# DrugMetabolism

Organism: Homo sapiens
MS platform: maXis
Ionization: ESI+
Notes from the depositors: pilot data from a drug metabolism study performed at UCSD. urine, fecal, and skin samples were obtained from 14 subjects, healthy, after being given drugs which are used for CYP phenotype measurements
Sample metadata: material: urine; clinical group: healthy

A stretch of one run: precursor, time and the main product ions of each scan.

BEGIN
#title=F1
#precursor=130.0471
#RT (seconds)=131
Ion m/z   I
-------------------
130.047   100.0
84.040    53.3
83.055    3.8
85.043    3.7
102.050   2.5
END

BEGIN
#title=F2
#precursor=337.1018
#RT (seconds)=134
Ion m/z   I
-------------------
337.106   100.0
162.054   13.5
163.058   4.2
332.149   4.2
251.112   3.6
297.057   3.5
335.189   3.1
162.992   2.9
132.096   2.7
251.026   2.6
END

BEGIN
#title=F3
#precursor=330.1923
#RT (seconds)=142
Ion m/z   I
-------------------
330.191   100.0
154.084   16.8
151.073   15.6
149.058   12.0
123.078   8.1
152.067   3.9
155.088   3.8
169.083   3.7
85.022    3.2
253.111   2.7
END

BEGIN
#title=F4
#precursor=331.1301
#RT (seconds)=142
Ion m/z   I
-------------------
331.131   100.0
149.055   55.1
151.070   36.7
123.078   19.7
152.078   12.4
154.089   12.4
255.125   11.7
183.062   9.7
169.090   9.1
144.103   7.3
END

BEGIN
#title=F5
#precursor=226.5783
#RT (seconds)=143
Ion m/z   I
-------------------
166.067   100.0
181.039   22.9
150.091   20.8
182.047   18.8
123.031   17.3
122.022   14.8
120.077   11.1
180.046   9.5
152.086   8.9
89.044    8.0
END

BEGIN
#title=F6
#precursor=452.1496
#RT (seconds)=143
Ion m/z   I
-------------------
452.149   100.0
300.165   48.9
285.142   22.2
331.129   18.4
152.087   15.7
301.166   11.9
165.094   7.1
299.153   3.7
270.122   3.5
419.177   3.0
END

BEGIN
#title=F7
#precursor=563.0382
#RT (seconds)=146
Ion m/z   I
-------------------
293.015   100.0
311.147   16.0
444.084   11.6
294.011   11.3
561.190   10.3
207.061   9.4
383.652   7.5
506.486   7.5
193.047   7.2
302.909   7.2
END

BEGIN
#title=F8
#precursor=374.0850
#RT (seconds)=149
Ion m/z   I
-------------------
198.051   100.0
374.084   58.5
199.053   13.8
197.120   10.7
292.152   7.8
319.192   6.6
179.073   6.5
339.005   5.7
358.828   5.1
125.079   4.5
END

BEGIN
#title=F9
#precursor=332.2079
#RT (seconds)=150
Ion m/z   I
-------------------
332.210   100.0
149.058   42.7
189.114   12.6
153.090   8.1
125.091   7.2
330.222   7.2
273.136   7.0
256.128   6.3
227.135   5.6
115.067   4.8
END

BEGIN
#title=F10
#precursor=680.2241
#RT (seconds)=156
Ion m/z   I
-------------------
680.227   100.0
300.166   42.8
337.109   19.1
285.140   17.2
365.136   11.7
286.148   10.5
291.137   9.9
622.028   9.2
331.136   8.8
555.240   6.9
END

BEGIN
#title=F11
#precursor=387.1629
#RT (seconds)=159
Ion m/z   I
-------------------
387.166   100.0
211.131   59.7
385.140   14.4
385.300   13.1
212.137   11.5
199.032   10.7
209.129   10.5
217.017   9.2
343.111   8.6
348.134   8.6
END

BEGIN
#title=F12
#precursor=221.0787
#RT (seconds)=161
Ion m/z   I
-------------------
221.075   100.0
209.085   9.3
84.956    8.7
138.917   8.1
169.054   8.1
164.111   7.8
83.081    7.2
133.091   5.4
189.002   4.8
END

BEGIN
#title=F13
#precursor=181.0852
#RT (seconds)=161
Ion m/z   I
-------------------
181.082   100.0
153.088   79.1
139.072   61.5
135.077   52.3
113.074   11.8
92.053    10.1
109.099   9.8
137.059   9.5
169.023   9.5
107.956   9.1
END

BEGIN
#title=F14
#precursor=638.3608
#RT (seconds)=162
Ion m/z   I
-------------------
638.361   100.0
575.181   24.5
159.111   23.7
613.370   21.3
632.353   21.1
543.324   19.7
331.170   19.5
303.168   18.9
214.082   17.1
416.251   16.1
END

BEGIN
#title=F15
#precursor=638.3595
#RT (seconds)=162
Ion m/z   I
-------------------
638.359   100.0
632.363   25.8
331.159   21.3
232.097   21.1
575.189   16.9
633.027   16.0
632.027   14.8
214.080   13.0
543.334   10.6
333.146   10.4
END

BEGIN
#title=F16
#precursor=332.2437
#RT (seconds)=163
Ion m/z   I
-------------------
332.242   100.0
149.057   42.0
150.060   31.3
151.072   16.3
255.157   15.5
330.231   10.6
162.986   9.3
199.002   9.3
263.045   9.0
303.049   8.4
END

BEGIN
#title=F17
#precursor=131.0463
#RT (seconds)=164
Ion m/z   I
-------------------
131.046   100.0
103.050   29.6
116.057   8.2
78.991    6.5
86.010    5.1
END

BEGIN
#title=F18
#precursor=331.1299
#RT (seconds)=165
Ion m/z   I
-------------------
331.130   100.0
149.059   12.3
283.129   6.1
316.106   4.7
298.136   4.5
272.147   3.1
258.124   2.8
315.101   2.0
255.152   1.7
149.025   1.5
END

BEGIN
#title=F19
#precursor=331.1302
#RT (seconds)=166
Ion m/z   I
-------------------
331.130   100.0
149.057   19.6
283.126   5.4
316.114   3.2
272.148   2.5
180.048   2.4
258.132   2.4
298.159   2.2
297.142   1.6
329.122   1.4
END

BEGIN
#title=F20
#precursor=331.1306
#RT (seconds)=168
Ion m/z   I
-------------------
331.131   100.0
149.056   11.0
316.107   6.8
283.133   4.8
155.134   3.6
150.064   2.9
255.132   2.9
329.218   2.8
298.144   2.6
172.035   2.5
END

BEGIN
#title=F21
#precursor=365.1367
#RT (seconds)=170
Ion m/z   I
-------------------
365.139   100.0
214.051   20.0
184.092   14.6
150.089   14.1
153.081   10.3
337.070   10.0
329.062   9.2
152.093   8.7
265.167   8.7
76.036    7.9
END

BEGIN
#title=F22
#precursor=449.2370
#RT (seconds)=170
Ion m/z   I
-------------------
449.231   100.0
276.155   27.5
255.213   21.3
227.127   19.5
273.086   15.6
228.141   15.0
329.214   13.3
275.164   11.6
135.114   10.5
271.094   10.5
END

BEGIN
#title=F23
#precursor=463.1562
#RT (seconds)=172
Ion m/z   I
-------------------
463.162   100.0
287.126   16.1
271.207   11.1
268.194   6.2
193.031   5.9
205.162   5.9
154.085   5.7
242.114   5.7
265.178   5.7
330.155   5.4
END

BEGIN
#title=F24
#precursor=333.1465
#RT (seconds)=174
Ion m/z   I
-------------------
333.147   100.0
182.062   39.3
150.088   12.4
152.088   10.7
300.165   8.3
331.130   5.8
183.065   5.4
151.096   4.8
168.100   4.7
149.057   4.5
END

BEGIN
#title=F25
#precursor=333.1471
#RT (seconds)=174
Ion m/z   I
-------------------
333.147   100.0
182.062   21.8
149.057   9.9
331.130   9.1
152.089   6.2
300.167   5.5
151.097   4.5
150.088   3.9
150.061   2.3
168.103   2.0
END

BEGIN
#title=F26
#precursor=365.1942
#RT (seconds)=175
Ion m/z   I
-------------------
365.193   100.0
317.186   57.1
180.098   39.3
285.148   26.4
171.088   22.7
313.213   22.7
84.076    22.1
221.143   22.1
270.190   22.1
330.214   21.5
END

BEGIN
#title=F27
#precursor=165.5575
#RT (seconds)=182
Ion m/z   I
-------------------
155.052   100.0
103.027   86.7
148.072   71.1
125.983   68.9
137.056   64.5
124.088   51.1
END

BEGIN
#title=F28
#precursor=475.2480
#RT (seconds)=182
Ion m/z   I
-------------------
475.245   100.0
253.143   16.1
254.148   12.9
193.069   8.0
298.109   6.4
397.089   6.4
316.155   6.2
130.079   5.6
283.207   5.6
297.217   5.4
END

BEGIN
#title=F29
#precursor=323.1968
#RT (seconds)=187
Ion m/z   I
-------------------
323.197   100.0
75.092    13.1
286.115   11.8
131.053   9.9
171.084   9.4
239.013   9.1
264.981   8.9
205.000   7.2
213.116   7.2
280.975   7.2
END

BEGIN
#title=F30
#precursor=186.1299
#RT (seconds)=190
Ion m/z   I
-------------------
163.113   100.0
127.088   16.0
164.114   14.6
181.124   12.9
145.100   11.4
186.130   8.4
101.052   6.3
163.001   6.3
93.029    5.1
163.936   5.1
END

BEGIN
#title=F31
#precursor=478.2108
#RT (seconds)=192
Ion m/z   I
-------------------
302.175   100.0
304.190   37.9
303.175   32.2
123.067   10.6
301.131   9.4
215.077   7.6
420.940   7.1
183.174   6.9
478.204   6.9
202.167   6.7
END

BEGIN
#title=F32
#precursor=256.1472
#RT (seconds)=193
Ion m/z   I
-------------------
195.101   100.0
237.113   34.3
177.093   29.5
134.961   11.6
154.945   11.6
194.997   9.6
147.079   9.1
159.024   8.5
180.105   7.6
235.048   7.6
END

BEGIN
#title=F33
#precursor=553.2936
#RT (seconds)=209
Ion m/z   I
-------------------
553.293   100.0
331.189   16.6
345.188   9.4
490.464   7.5
551.211   7.1
451.031   6.2
477.213   6.0
241.164   5.8
533.118   5.8
487.147   5.6
END

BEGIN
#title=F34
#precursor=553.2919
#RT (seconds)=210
Ion m/z   I
-------------------
553.293   100.0
432.973   11.6
331.186   11.3
537.315   11.3
157.049   11.0
131.106   10.0
207.038   9.7
221.089   9.0
130.077   8.7
187.149   8.7
END

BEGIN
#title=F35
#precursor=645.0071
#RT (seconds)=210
Ion m/z   I
-------------------
337.103   100.0
124.074   75.5
573.944   62.2
531.242   54.7
533.019   54.7
490.827   52.8
585.080   50.9
557.471   45.3
525.220   43.4
396.422   41.5
END

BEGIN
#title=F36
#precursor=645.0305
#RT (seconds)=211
Ion m/z   I
-------------------
344.971   100.0
547.268   100.0
516.944   90.9
528.471   84.9
285.141   75.8
525.516   75.8
586.319   75.8
312.990   72.7
468.249   69.7
491.763   69.7
END

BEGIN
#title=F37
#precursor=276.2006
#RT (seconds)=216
Ion m/z   I
-------------------
259.174   100.0
181.155   26.8
163.145   20.5
261.174   18.5
115.073   15.5
260.183   11.9
233.933   11.6
182.125   10.4
182.166   9.5
137.127   7.7
END

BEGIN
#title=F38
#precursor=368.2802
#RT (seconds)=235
Ion m/z   I
-------------------
368.279   100.0
366.137   19.8
246.020   10.1
349.018   9.8
347.729   8.6
169.957   7.8
125.094   7.5
222.849   6.9
296.057   6.9
353.945   6.9
END

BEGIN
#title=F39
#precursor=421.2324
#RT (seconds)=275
Ion m/z   I
-------------------
421.237   100.0
321.144   30.1
221.055   11.9
360.708   9.4
358.965   9.1
172.048   8.8
127.132   8.5
135.006   8.2
125.130   7.9
399.021   7.9
END

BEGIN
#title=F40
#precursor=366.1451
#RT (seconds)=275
Ion m/z   I
-------------------
366.145   100.0
130.074   72.2
261.140   53.7
195.064   50.0
281.877   42.6
324.922   37.0
339.843   29.6
END

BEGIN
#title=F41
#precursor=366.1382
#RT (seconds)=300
Ion m/z   I
-------------------
366.140   100.0
196.034   64.7
254.003   35.4
132.982   31.7
290.829   29.3
80.942    28.1
285.281   28.1
347.259   28.1
151.933   25.6
306.249   25.6
END

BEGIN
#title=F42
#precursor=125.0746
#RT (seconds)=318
Ion m/z   I
-------------------
84.059    100.0
END

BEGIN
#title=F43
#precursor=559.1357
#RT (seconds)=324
Ion m/z   I
-------------------
559.134   100.0
225.069   8.8
223.063   6.0
299.079   5.7
372.099   4.9
355.069   4.8
371.121   4.6
525.992   4.6
358.067   4.2
285.013   4.1
END

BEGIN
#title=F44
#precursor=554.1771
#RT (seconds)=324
Ion m/z   I
-------------------
371.105   100.0
355.070   79.9
299.059   70.2
551.631   56.9
225.043   51.9
223.063   36.3
285.010   34.5
297.082   30.4
372.100   28.3
373.090   22.1
END

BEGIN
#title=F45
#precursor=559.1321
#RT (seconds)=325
Ion m/z   I
-------------------
559.132   100.0
373.097   9.6
371.097   4.6
357.069   3.9
374.102   3.9
224.064   3.3
301.061   3.0
225.057   2.9
223.067   2.3
229.032   1.9
END

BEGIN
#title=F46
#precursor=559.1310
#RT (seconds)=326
Ion m/z   I
-------------------
559.133   100.0
373.102   14.8
371.102   6.9
225.061   4.2
224.063   4.1
357.067   4.0
556.883   3.8
223.055   3.4
287.156   3.3
556.427   3.3
END

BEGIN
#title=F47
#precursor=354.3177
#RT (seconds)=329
Ion m/z   I
-------------------
331.301   100.0
354.318   68.5
332.306   37.7
313.290   29.8
314.294   22.4
295.293   14.3
131.087   10.5
113.075   8.1
159.118   6.7
184.076   6.7
END

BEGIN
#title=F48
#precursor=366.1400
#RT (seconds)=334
Ion m/z   I
-------------------
366.142   100.0
311.165   28.1
124.110   25.4
101.056   20.2
207.120   20.2
349.228   19.3
251.185   17.5
331.945   17.5
340.855   16.7
359.939   16.7
END

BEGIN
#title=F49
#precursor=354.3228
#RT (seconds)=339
Ion m/z   I
-------------------
331.302   100.0
313.291   21.4
121.069   13.1
332.304   12.9
129.070   12.5
131.088   8.9
219.183   8.9
233.078   8.7
95.013    8.1
349.317   7.1
END

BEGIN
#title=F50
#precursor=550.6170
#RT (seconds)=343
Ion m/z   I
-------------------
548.054   100.0
331.110   94.5
387.778   83.4
547.272   75.0
506.998   69.4
136.085   63.9
337.106   63.9
319.085   61.1
382.183   61.1
495.024   58.3
END

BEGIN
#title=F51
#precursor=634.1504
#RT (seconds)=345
Ion m/z   I
-------------------
634.158   100.0
358.073   16.4
300.067   15.8
301.063   13.5
374.101   12.8
297.101   12.5
376.093   10.5
299.081   10.2
374.070   9.9
586.992   9.9
END

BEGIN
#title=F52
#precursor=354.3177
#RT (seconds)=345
Ion m/z   I
-------------------
331.303   100.0
313.295   58.2
354.317   55.1
314.303   17.9
77.002    15.7
131.087   12.6
332.304   10.4
349.316   8.4
147.082   8.2
96.011    8.0
END

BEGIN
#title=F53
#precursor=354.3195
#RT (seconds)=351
Ion m/z   I
-------------------
331.303   100.0
354.323   55.4
313.294   27.5
332.304   25.8
131.082   19.6
333.304   14.5
147.081   14.0
314.296   13.3
233.080   9.7
333.330   9.2
END

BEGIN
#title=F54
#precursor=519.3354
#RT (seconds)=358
Ion m/z   I
-------------------
459.304   100.0
347.178   65.2
403.237   35.8
291.117   19.5
460.304   18.8
348.178   12.3
481.283   10.7
404.242   8.1
292.118   6.2
190.900   5.5
END

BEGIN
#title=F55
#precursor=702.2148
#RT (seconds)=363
Ion m/z   I
-------------------
371.103   100.0
355.069   62.6
445.124   53.7
223.063   38.4
372.101   32.5
429.089   31.2
297.085   23.5
359.028   23.5
430.091   23.5
225.046   22.6
END

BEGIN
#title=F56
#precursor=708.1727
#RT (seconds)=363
Ion m/z   I
-------------------
708.169   100.0
372.108   9.5
432.094   9.1
226.047   8.7
225.057   7.4
374.098   7.3
373.099   7.1
301.066   7.0
447.123   6.7
355.076   6.6
END

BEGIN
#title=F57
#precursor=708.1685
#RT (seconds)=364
Ion m/z   I
-------------------
708.171   100.0
357.074   14.6
373.102   14.2
225.060   13.6
431.091   13.4
372.106   11.6
297.085   11.4
432.083   11.2
356.068   9.4
374.091   8.7
END

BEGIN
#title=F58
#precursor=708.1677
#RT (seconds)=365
Ion m/z   I
-------------------
708.173   100.0
357.074   19.6
373.103   14.9
225.057   13.3
581.272   12.7
365.141   11.6
190.903   9.9
371.031   9.9
356.074   9.4
231.101   9.1
END

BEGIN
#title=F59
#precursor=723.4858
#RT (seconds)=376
Ion m/z   I
-------------------
663.455   100.0
664.455   57.1
607.390   35.3
495.263   22.9
685.434   21.9
551.339   15.3
608.393   14.3
665.461   12.8
439.213   11.1
496.271   11.1
END

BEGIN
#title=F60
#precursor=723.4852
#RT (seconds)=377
Ion m/z   I
-------------------
663.453   100.0
664.459   92.8
607.392   81.5
685.434   46.5
608.394   42.9
551.331   28.8
495.271   28.0
496.269   13.9
665.465   13.3
686.438   9.0
END

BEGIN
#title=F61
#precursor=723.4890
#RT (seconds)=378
Ion m/z   I
-------------------
663.452   100.0
664.459   58.4
607.390   43.4
551.326   43.0
495.268   32.9
685.437   26.2
608.397   19.5
552.333   12.4
496.269   12.3
686.436   11.5
END

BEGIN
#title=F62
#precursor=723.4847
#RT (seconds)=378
Ion m/z   I
-------------------
663.454   100.0
664.456   44.5
607.390   24.9
685.437   20.8
551.329   18.2
495.267   15.2
608.390   13.0
665.465   8.7
439.205   8.7
552.332   7.0
END

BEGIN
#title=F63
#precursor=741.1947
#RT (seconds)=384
Ion m/z   I
-------------------
299.063   100.0
503.109   71.3
429.090   41.8
300.061   37.2
239.095   34.3
355.069   33.9
415.038   33.4
359.026   32.0
504.109   30.9
281.051   20.4
END

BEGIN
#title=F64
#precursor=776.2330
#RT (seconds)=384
Ion m/z   I
-------------------
355.069   100.0
371.101   89.6
372.103   61.3
299.062   53.7
356.071   46.1
445.123   36.7
297.083   31.7
223.061   27.9
429.089   26.7
373.098   20.4
END

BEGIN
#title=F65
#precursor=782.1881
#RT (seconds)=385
Ion m/z   I
-------------------
357.071   100.0
782.185   99.1
301.060   62.1
373.104   60.8
356.075   55.2
446.116   53.7
300.066   53.3
372.105   46.7
355.066   46.3
371.103   44.9
END

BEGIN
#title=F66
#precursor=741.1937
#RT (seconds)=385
Ion m/z   I
-------------------
299.061   100.0
503.108   75.7
429.088   54.9
355.069   45.3
504.108   43.2
359.030   37.0
301.062   34.8
300.064   30.5
430.092   29.1
415.034   28.3
END

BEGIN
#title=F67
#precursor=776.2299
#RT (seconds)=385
Ion m/z   I
-------------------
371.101   100.0
355.069   90.1
299.061   51.9
372.103   48.8
223.062   44.1
356.070   44.1
359.029   37.5
445.124   36.6
297.083   33.1
446.121   32.5
END

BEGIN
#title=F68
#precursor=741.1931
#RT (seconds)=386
Ion m/z   I
-------------------
299.060   100.0
503.107   97.8
429.088   52.3
359.031   50.1
504.105   38.2
415.038   37.7
430.088   33.3
355.068   30.9
505.115   28.7
225.043   26.8
END

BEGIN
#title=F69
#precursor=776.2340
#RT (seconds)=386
Ion m/z   I
-------------------
355.072   100.0
371.100   69.7
372.102   52.4
299.062   52.1
445.116   40.0
356.078   39.1
431.092   35.8
223.062   27.9
297.084   27.6
429.088   25.5
END

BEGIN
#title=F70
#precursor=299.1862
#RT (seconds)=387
Ion m/z   I
-------------------
299.184   100.0
133.078   13.5
130.050   11.4
239.151   11.4
215.954   10.0
237.069   9.0
257.023   8.3
255.032   7.2
157.085   6.9
231.114   6.9
END

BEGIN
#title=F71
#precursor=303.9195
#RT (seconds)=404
Ion m/z   I
-------------------
280.899   100.0
234.893   34.6
252.903   30.4
298.913   27.3
254.900   18.8
262.883   16.4
253.905   13.7
282.903   12.5
247.903   10.0
244.872   9.7
END

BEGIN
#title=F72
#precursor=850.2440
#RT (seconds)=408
Ion m/z   I
-------------------
371.105   100.0
355.067   68.6
429.095   50.0
445.119   47.0
359.027   45.0
223.065   36.7
356.073   25.8
357.073   25.2
372.110   23.5
446.133   22.9
END

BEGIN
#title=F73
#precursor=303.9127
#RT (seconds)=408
Ion m/z   I
-------------------
280.901   100.0
252.906   39.8
281.900   30.3
250.893   29.5
262.880   25.1
234.894   21.9
236.913   18.7
268.897   15.9
244.890   15.5
296.932   14.3
END

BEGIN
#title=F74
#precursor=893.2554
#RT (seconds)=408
Ion m/z   I
-------------------
355.070   100.0
371.102   70.8
445.119   35.6
356.070   30.0
299.060   29.1
357.070   22.4
239.096   21.4
429.088   21.0
372.104   19.4
359.029   17.0
END

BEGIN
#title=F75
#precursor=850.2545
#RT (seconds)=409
Ion m/z   I
-------------------
371.101   100.0
355.073   90.1
372.102   71.7
445.116   45.2
429.087   42.9
299.062   40.9
356.070   40.9
357.063   36.6
373.097   36.0
297.086   35.7
END

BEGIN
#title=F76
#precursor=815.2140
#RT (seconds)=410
Ion m/z   I
-------------------
355.071   100.0
239.094   60.0
299.061   53.3
356.069   36.8
357.067   29.5
503.111   24.1
241.091   21.6
281.053   21.3
429.080   19.4
300.054   18.4
END

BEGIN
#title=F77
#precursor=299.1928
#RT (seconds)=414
Ion m/z   I
-------------------
283.179   100.0
261.866   46.0
137.099   33.8
169.120   32.4
279.928   32.4
253.176   31.1
280.913   31.1
239.147   28.4
284.131   25.7
297.241   25.7
END

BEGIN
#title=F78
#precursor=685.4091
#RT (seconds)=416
Ion m/z   I
-------------------
625.380   100.0
626.383   65.7
513.262   21.9
569.321   18.7
647.373   13.5
457.195   11.4
627.411   8.6
570.326   7.8
338.136   7.6
644.595   7.6
END

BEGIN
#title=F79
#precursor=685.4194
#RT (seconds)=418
Ion m/z   I
-------------------
625.382   100.0
569.321   29.9
626.380   28.5
513.258   24.2
685.422   21.8
337.097   11.0
515.285   9.0
557.713   7.1
627.395   7.1
514.277   6.9
END

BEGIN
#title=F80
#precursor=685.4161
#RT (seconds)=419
Ion m/z   I
-------------------
625.382   100.0
626.388   24.5
514.263   14.8
569.339   10.7
513.257   10.1
401.139   9.9
566.252   9.7
569.313   9.5
570.349   9.3
627.381   9.3
END

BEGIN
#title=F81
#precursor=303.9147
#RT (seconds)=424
Ion m/z   I
-------------------
280.903   100.0
298.912   65.1
262.886   60.9
234.898   60.4
252.907   50.5
282.899   34.9
250.884   31.2
264.887   29.2
236.895   26.6
251.912   20.3
END

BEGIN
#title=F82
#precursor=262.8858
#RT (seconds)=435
Ion m/z   I
-------------------
261.131   100.0
252.910   4.2
253.913   3.6
117.959   3.0
233.896   3.0
238.879   2.7
243.883   2.6
181.033   2.4
240.877   2.2
261.045   2.1
END

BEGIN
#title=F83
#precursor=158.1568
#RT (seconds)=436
Ion m/z   I
-------------------
115.960   100.0
116.963   68.4
102.088   40.8
92.944    36.8
149.959   34.2
104.066   31.6
117.961   31.6
91.959    30.3
139.986   22.4
END

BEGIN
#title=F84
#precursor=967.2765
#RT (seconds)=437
Ion m/z   I
-------------------
355.070   100.0
371.099   87.2
429.089   78.2
445.122   61.0
372.100   45.3
430.086   36.7
356.072   34.2
431.084   31.8
359.028   24.0
360.029   22.1
END

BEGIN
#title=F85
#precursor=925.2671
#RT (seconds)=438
Ion m/z   I
-------------------
371.101   100.0
372.104   75.7
355.067   74.9
445.122   73.7
429.092   51.4
446.120   34.3
359.029   33.7
356.074   32.3
430.085   32.3
503.119   30.6
END

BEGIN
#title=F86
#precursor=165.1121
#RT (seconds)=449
Ion m/z   I
-------------------
165.111   100.0
124.085   16.1
148.086   10.2
83.056    5.7
125.075   5.5
145.954   4.1
109.075   2.9
82.059    2.7
126.080   2.5
123.030   1.9
END

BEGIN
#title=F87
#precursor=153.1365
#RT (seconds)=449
Ion m/z   I
-------------------
153.137   100.0
111.089   3.7
110.067   2.8
111.054   2.4
151.091   2.3
END

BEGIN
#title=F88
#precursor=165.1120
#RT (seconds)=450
Ion m/z   I
-------------------
165.110   100.0
124.082   9.9
148.080   9.1
123.089   8.6
79.048    8.4
125.985   6.2
147.087   6.0
148.112   5.8
150.114   5.6
163.141   5.3
END
